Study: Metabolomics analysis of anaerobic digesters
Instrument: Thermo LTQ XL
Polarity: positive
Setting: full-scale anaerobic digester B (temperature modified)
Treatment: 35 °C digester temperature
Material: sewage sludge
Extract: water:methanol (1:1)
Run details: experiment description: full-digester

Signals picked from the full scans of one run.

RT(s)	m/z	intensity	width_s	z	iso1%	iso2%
50	532.368	1.8e4	4	-	-	-
50	246.206	1.6e4	18	-	-	-
50	529.382	1.6e4	3	-	-	-
50	488.342	1.5e4	3	-	-	-
51	316.284	6.3e4	4	-	-	-
51	558.435	4.1e4	4	-	-	-
51	118.086	2.0e4	15	-	-	-
51	165.109	2.0e4	6	-	-	-
51	140.001	1.9e4	4	-	-	-
51	326.378	1.8e4	5	-	-	-
51	267.179	1.4e4	4	-	-	-
51	328.232	1.0e4	4	-	-	-
51	209.138	9.9e3	32	-	-	-
52	406.202	2.1e5	5	1	31	-
52	460.274	1.6e4	4	-	-	-
53	123.091	1.2e5	6	1	8	-
53	101.071	5.7e4	9	-	-	-
53	304.299	1.6e4	5	-	-	-
54	242.284	2.2e5	6	1	12	-
54	316.211	2.2e4	5	-	-	-
55	358.367	2.5e4	9	-	-	-
55	124.086	2.5e4	7	-	-	-
56	74.096	5.5e4	7	-	-	-
56	118.086	2.3e4	14	-	-	-
56	356.352	1.5e4	14	-	-	-
56	286.118	1.3e4	10	-	-	-
57	227.175	3.5e4	11	1	21	-
57	114.091	1.7e4	33	-	-	-
57	334.295	1.5e4	6	-	-	-
57	268.097	1.4e4	7	-	-	-
58	328.320	1.4e4	13	-	-	-
58	81.044	1.3e4	5	-	-	-
60	74.096	6.0e4	14	-	-	-
60	330.336	2.5e4	13	-	-	-
61	179.040	9.7e4	6	-	-	-
61	287.116	2.4e4	11	-	-	-
62	440.321	1.0e4	7	-	-	-
64	141.066	9.7e3	7	-	-	-
64	122.096	9.5e3	12	-	-	-
65	394.352	1.4e4	8	-	-	-
66	151.096	8.4e4	5	-	-	-
66	105.090	8.2e3	15	-	-	-
67	179.040	1.5e5	29	-	-	-
67	424.362	1.1e4	12	-	-	-
67	81.987	1.0e4	19	-	-	-
67	607.029	1.0e4	17	-	-	-
67	350.326	9.4e3	26	-	-	-
67	452.394	9.0e3	68	-	-	-
69	177.043	1.6e5	25	-	-	-
69	207.158	1.8e4	5	-	-	-
71	268.097	8.2e3	12	-	-	-
72	715.063	1.6e5	60	-	-	-
72	709.072	8.2e4	62	-	-	-
72	74.096	6.7e4	14	-	-	-
72	287.043	3.7e4	60	-	-	-
72	71.037	9.8e3	26	-	-	-
73	713.066	2.1e5	60	-	-	-
73	717.061	9.2e4	62	-	-	-
73	336.053	3.8e4	58	-	-	-
73	719.058	3.6e4	62	-	-	-
73	196.125	2.4e4	33	-	-	-
73	101.071	2.1e4	14	-	-	-
73	482.404	1.9e4	9	-	-	-
73	289.040	1.5e4	32	-	-	-
73	230.046	1.4e4	40	-	-	-
74	711.069	1.7e5	60	-	-	-
74	122.096	1.3e4	15	-	-	-
74	372.222	1.0e4	22	-	-	-
74	733.996	9.3e3	25	-	-	-
75	151.096	1.3e5	20	1	6	-
75	181.037	3.9e4	35	-	-	-
75	223.154	9.6e3	13	-	-	-
75	196.067	8.8e3	24	-	-	-
76	283.049	3.8e4	34	-	-	-
76	232.043	2.1e4	40	-	-	-
76	714.063	1.4e4	56	-	-	-
77	217.104	4.9e4	31	-	-	-
77	165.113	9.2e3	15	-	-	-
77	377.326	8.6e3	25	-	-	-
77	59.060	3.9e5	16	-	-	-
77	338.050	7.9e4	61	-	-	-
77	168.122	4.4e4	25	-	-	-
77	287.116	2.0e4	14	-	-	-
77	166.107	1.6e4	8	-	-	-
77	712.066	1.2e4	52	-	-	-
77	234.040	9.7e3	25	-	-	-
77	287.029	8.1e3	16	-	-	-
78	173.078	9.2e3	29	-	-	-
79	175.096	7.4e4	6	-	-	-
79	707.075	2.5e4	39	-	-	-
79	88.063	1.9e4	15	-	-	-
79	496.420	1.1e4	60	-	-	-
79	372.347	8.5e3	9	-	-	-
82	83.060	6.0e4	17	-	-	-
82	285.046	5.7e4	59	-	-	-
82	459.350	1.1e4	16	-	-	-
82	176.099	9.5e3	32	-	-	-
82	285.032	8.7e3	67	-	-	-
82	122.097	8.6e3	6	-	-	-
82	316.284	8.1e3	15	-	-	-
83	64.015	2.3e5	15	-	-	-
83	79.989	2.0e5	29	-	-	-
83	89.059	4.4e4	6	-	-	-
83	133.085	2.7e4	5	-	-	-
83	194.069	1.1e4	12	-	-	-
83	710.068	9.0e3	5	-	-	-
84	212.149	6.5e4	35	-	-	-
84	502.372	3.8e4	108	-	-	-
85	287.116	1.5e4	9	-	-	-
85	721.055	1.5e4	60	-	-	-
85	81.987	1.2e4	25	-	-	-
85	114.091	9.0e3	6	-	-	-
89	79.989	2.1e5	6	-	-	-
90	210.133	7.6e4	30	1	11	-
90	342.044	2.2e4	17	-	-	-
90	215.088	1.9e4	29	-	-	-
90	234.040	8.3e3	34	-	-	-
91	60.044	2.3e5	8	-	-	-
92	175.096	1.4e5	26	-	-	-
92	438.378	1.6e4	41	-	-	-
92	716.060	8.9e3	59	-	-	-
93	339.048	8.6e3	8	-	-	-
93	710.068	8.2e3	9	-	-	-
94	59.060	3.3e5	12	-	-	-
94	287.116	1.4e4	8	-	-	-
96	60.044	2.5e5	5	-	-	-
96	64.015	2.3e5	12	-	-	-
97	89.059	3.2e4	7	-	-	-
97	607.030	9.1e3	5	-	-	-
97	81.987	1.2e4	5	-	-	-
97	105.042	8.4e3	21	-	-	-
98	79.989	2.7e5	4	-	-	-
99	82.052	8.8e3	48	-	-	-
100	59.060	3.3e5	6	1	2	-
100	324.069	9.6e3	29	-	-	-
101	60.044	2.7e5	7	-	-	-
101	251.185	9.2e3	18	-	-	-
101	243.170	8.5e3	18	-	-	-
104	526.429	1.2e4	57	-	-	-
104	165.113	1.0e4	31	-	-	-
105	60.044	2.2e5	5	-	-	-
105	207.159	1.1e4	12	-	-	-
106	240.152	1.8e4	28	-	-	-
107	59.060	3.6e5	25	-	-	-
107	340.047	5.9e4	59	-	-	-
107	458.346	4.0e4	125	-	-	-
107	88.063	1.3e4	25	-	-	-
107	105.090	8.6e3	12	-	-	-
107	377.326	8.0e3	49	-	-	-
108	256.175	1.1e5	49	-	-	-
108	74.096	4.5e4	72	-	-	-
109	239.148	2.1e5	49	-	-	-
109	164.110	2.0e5	32	-	-	-
109	147.043	9.5e4	5	-	-	-
109	276.280	1.1e4	12	-	-	-
109	200.046	9.5e3	9	-	-	-
109	358.367	9.4e3	15	-	-	-
109	274.267	8.2e3	13	-	-	-
110	79.989	1.5e5	5	-	-	-
110	306.263	1.9e4	73	-	-	-
111	512.414	9.6e3	19	-	-	-
115	257.178	9.9e3	37	-	-	-
116	274.279	1.7e4	12	-	-	-
116	274.281	1.2e4	14	-	-	-
117	261.130	4.7e4	21	-	-	-
117	274.267	1.8e4	12	-	-	-
117	305.156	1.7e4	13	-	-	-
117	124.086	2.0e4	25	-	-	-
117	276.280	1.1e4	9	-	-	-
118	79.989	2.4e5	6	-	-	-
118	60.044	2.2e5	4	-	-	-
118	124.087	1.1e4	6	-	-	-
118	105.042	9.3e3	22	-	-	-
120	266.124	2.2e4	31	-	-	-
121	259.115	2.7e4	35	-	-	-
121	503.376	1.3e4	29	-	-	-
121	217.104	1.0e4	8	-	-	-
122	267.046	1.6e4	16	-	-	-
122	228.178	8.8e3	27	-	-	-
123	264.101	1.1e4	11	-	-	-
124	64.015	2.6e5	13	-	-	-
126	79.989	3.5e5	7	-	-	-
126	60.044	2.6e5	7	-	-	-
126	287.116	4.5e4	11	-	-	-
128	214.016	3.5e4	27	-	-	-
129	277.104	1.0e4	17	-	-	-
130	136.061	4.2e4	9	-	-	-
131	79.989	3.8e5	6	-	-	-
131	219.122	4.1e4	51	-	-	-
131	83.060	2.4e4	26	-	-	-
131	286.118	1.2e4	6	-	-	-
132	133.027	1.4e4	23	-	-	-
134	253.105	9.5e3	14	-	-	-
135	60.044	3.2e5	17	-	-	-
135	254.159	7.1e4	46	1	13	-
135	227.175	6.0e4	28	-	-	-
135	81.987	2.2e4	38	-	-	-
135	397.294	8.5e3	19	-	-	-
136	64.015	3.2e5	10	-	-	-
136	287.116	5.1e4	9	-	-	-
136	81.044	1.1e4	18	-	-	-
137	105.042	1.1e4	12	-	-	-
138	111.066	1.8e4	23	-	-	-
138	274.267	1.5e4	9	-	-	-
139	274.280	1.1e4	15	-	-	-
140	287.116	5.6e4	4	1	10	-
140	272.170	1.7e4	29	-	-	-
140	146.100	8.9e3	17	-	-	-
140	275.089	8.4e3	20	-	-	-
140	88.075	2.1e5	23	-	-	-
140	277.125	9.8e3	21	-	-	-
140	165.113	8.0e3	9	-	-	-
141	301.205	1.4e4	46	-	-	-
141	252.102	1.3e4	19	-	-	-
143	145.097	1.5e5	19	-	-	-
143	96.921	1.4e4	7	-	-	-
143	118.086	1.4e4	37	-	-	-
144	136.061	1.1e5	13	-	-	-
144	253.106	1.2e4	20	-	-	-
145	59.060	2.3e5	6	-	-	-
145	146.980	4.1e4	34	-	-	-
146	64.015	3.2e5	13	-	-	-
146	284.178	9.9e3	30	-	-	-
146	252.103	9.8e3	32	-	-	-
147	253.112	7.9e4	35	-	-	-
147	128.070	3.5e4	26	-	-	-
148	59.060	2.2e5	4	-	-	-
149	88.075	2.2e5	8	-	-	-
149	274.267	9.9e3	12	-	-	-
149	105.042	8.1e3	6	-	-	-
150	244.190	1.8e4	14	-	-	-
150	268.097	1.6e4	17	-	-	-
150	114.091	9.3e3	6	-	-	-
151	300.201	1.2e5	55	-	-	-
151	287.116	5.0e4	15	-	-	-
151	252.115	8.0e3	28	-	-	-
152	286.107	1.1e4	17	-	-	-
153	64.015	3.4e5	7	-	-	-
153	145.097	1.2e5	13	-	-	-
153	83.060	2.4e4	27	-	-	-
153	274.266	1.1e4	18	-	-	-
154	60.044	3.1e5	7	-	-	-
154	88.075	2.5e5	16	-	-	-
154	136.061	1.5e5	26	-	-	-
155	118.086	1.0e4	7	-	-	-
156	114.091	1.6e4	22	-	-	-
156	81.044	8.4e3	30	-	-	-
157	69.044	3.0e4	11	-	-	-
158	148.096	5.5e4	32	-	-	-
158	80.947	8.8e3	8	-	-	-
159	268.098	2.0e4	18	-	-	-
161	59.060	2.7e5	4	-	-	-
162	274.267	1.3e4	14	-	-	-
163	154.072	8.5e3	20	-	-	-
164	283.174	4.2e4	56	-	-	-
164	111.066	1.9e4	8	-	-	-
164	64.015	2.6e5	4	1	3	-
165	258.243	8.8e3	5	-	-	-
166	273.084	2.3e4	25	-	-	-
166	321.131	1.3e4	46	-	-	-
166	96.921	1.2e4	14	-	-	-
166	269.101	1.2e4	28	-	-	-
166	112.895	1.0e4	52	-	-	-
167	159.027	1.2e4	28	-	-	-
167	268.111	1.0e4	18	-	-	-
167	165.113	9.5e3	11	-	-	-
168	276.280	1.4e4	8	-	-	-
168	182.103	9.7e3	26	-	-	-
169	138.049	1.0e5	6	-	-	-
170	88.075	2.4e5	9	-	-	-
170	137.043	3.4e4	4	-	-	-
171	59.060	2.7e5	12	-	-	-
172	114.091	1.5e4	10	-	-	-
173	164.110	1.5e5	61	-	-	-
173	175.001	3.9e4	36	-	-	-
174	179.972	1.6e4	10	-	-	-
174	224.114	1.3e4	39	-	-	-
175	69.044	7.9e4	17	-	-	-
175	138.042	2.4e4	56	-	-	-
175	59.060	2.6e5	5	-	-	-
176	64.015	3.9e5	27	-	-	-
176	123.092	1.2e4	6	-	-	-
176	175.020	1.2e4	29	-	-	-
176	179.040	1.1e4	17	-	-	-
176	105.042	1.1e4	49	-	-	-
176	165.113	1.0e4	16	-	-	-
176	272.100	1.0e4	33	-	-	-
177	60.044	3.6e5	5	-	-	-
177	157.993	3.1e4	31	-	-	-
177	83.060	2.0e4	21	-	-	-
179	287.116	5.5e4	30	-	-	-
179	200.902	1.5e4	56	-	-	-
179	268.099	1.3e4	8	-	-	-
179	139.050	1.3e4	18	-	-	-
179	81.044	8.6e3	37	-	-	-
180	59.060	2.9e5	5	-	-	-
180	74.096	5.3e4	75	-	-	-
181	290.268	8.1e4	122	1	20	-
182	88.075	2.9e5	6	-	-	-
182	198.922	8.9e3	8	-	-	-
183	231.170	2.2e4	30	-	-	-
185	136.061	1.8e5	9	-	-	-
187	138.049	1.5e5	46	-	-	-
187	137.043	4.0e4	9	-	-	-
187	274.267	1.4e4	19	-	-	-
187	286.107	8.4e3	22	-	-	-
188	287.116	5.6e4	10	-	-	-
189	168.068	9.3e3	7	-	-	-
192	505.178	8.7e3	19	-	-	-
193	64.015	3.8e5	10	-	-	-
193	88.075	2.6e5	15	1	2	-
193	296.185	8.4e3	23	-	-	-
194	111.066	2.2e4	44	-	-	-
194	274.267	1.3e4	7	-	-	-
195	59.060	2.4e5	14	-	-	-
195	253.093	1.6e5	39	-	-	-
196	291.048	5.4e4	43	-	-	-
198	136.061	2.3e5	13	1	4	-
198	69.044	1.2e5	99	-	-	-
198	356.041	1.6e4	40	-	-	-
199	137.043	4.6e4	9	-	-	-
199	59.060	2.2e5	6	-	-	-
199	274.279	1.9e4	56	-	-	-
199	311.146	1.8e4	36	-	-	-
199	275.075	1.0e4	38	-	-	-
200	286.119	1.9e4	4	-	-	-
201	59.060	2.6e5	17	-	-	-
202	60.044	3.7e5	7	-	-	-
202	274.267	1.6e4	10	-	-	-
202	163.017	1.3e4	35	-	-	-
203	88.075	2.9e5	12	-	-	-
203	136.061	2.2e5	6	1	4	-
205	399.260	3.1e4	38	-	-	-
205	83.060	3.0e4	39	-	-	-
205	455.350	8.6e3	14	-	-	-
207	538.199	9.1e3	32	-	-	-
207	165.113	9.0e3	11	-	-	-
211	286.106	9.1e3	20	-	-	-
212	137.043	3.9e4	7	-	-	-
212	111.066	3.3e4	50	-	-	-
212	272.196	1.1e4	23	-	-	-
213	344.227	1.0e5	58	-	-	-
213	254.096	1.5e4	37	-	-	-
213	359.069	1.4e4	16	-	-	-
213	270.092	1.0e4	8	-	-	-
214	558.436	3.8e4	27	1	28	-
218	60.044	3.7e5	18	-	-	-
218	126.066	9.9e3	16	-	-	-
218	95.023	8.3e3	8	-	-	-
219	59.060	2.5e5	7	1	1	-
219	81.044	8.8e3	26	-	-	-
220	182.948	1.5e4	5	-	-	-
221	345.231	1.6e4	66	-	-	-
221	152.959	1.5e4	9	-	-	-
221	166.974	1.2e4	8	-	-	-
221	168.933	8.9e3	8	-	-	-
223	377.145	3.9e4	47	1	24	-
223	274.262	8.0e3	50	-	-	-
224	83.060	3.0e4	24	-	-	-
224	225.054	5.8e4	99	-	-	-
224	414.321	3.7e4	177	-	-	-
224	274.267	1.9e4	10	-	-	-
224	365.157	1.7e4	43	-	-	-
224	141.065	1.1e4	6	-	-	-
224	512.414	1.0e4	16	-	-	-
224	65.019	1.0e4	16	-	-	-
224	269.107	1.0e4	6	-	-	-
225	59.060	2.4e5	11	-	-	-
225	327.201	1.6e4	44	-	-	-
226	88.075	3.1e5	6	-	-	-
231	269.088	3.0e5	60	1	8	-
232	239.149	9.6e3	39	-	-	-
233	60.044	3.5e5	5	-	-	-
234	99.055	1.0e4	20	-	-	-
234	284.098	9.2e3	21	-	-	-
235	251.069	1.1e4	39	-	-	-
235	286.106	8.3e3	19	-	-	-
235	168.068	8.3e3	8	-	-	-
236	59.060	2.6e5	11	-	-	-
236	164.037	1.2e4	18	-	-	-
236	60.044	3.5e5	11	-	-	-
236	307.043	3.4e4	65	1	13	-
236	269.107	9.1e3	20	-	-	-
236	358.367	9.0e3	38	-	-	-
237	105.042	1.3e4	18	-	-	-
237	137.043	1.2e4	17	-	-	-
237	165.113	9.1e3	53	-	-	-
238	274.267	1.4e4	12	-	-	-
238	126.066	1.3e4	17	-	-	-
239	126.066	1.9e4	22	-	-	-
240	60.044	3.3e5	4	-	-	-
240	287.116	6.4e4	57	-	-	-
240	124.087	1.4e4	6	-	-	-
240	112.895	1.0e4	27	-	-	-
242	88.075	3.3e5	17	-	-	-
242	210.079	9.3e3	38	-	-	-
242	96.921	9.2e3	29	-	-	-
243	242.113	1.3e4	42	-	-	-
243	199.180	9.7e3	11	-	-	-
245	244.190	7.0e4	7	1	11	-
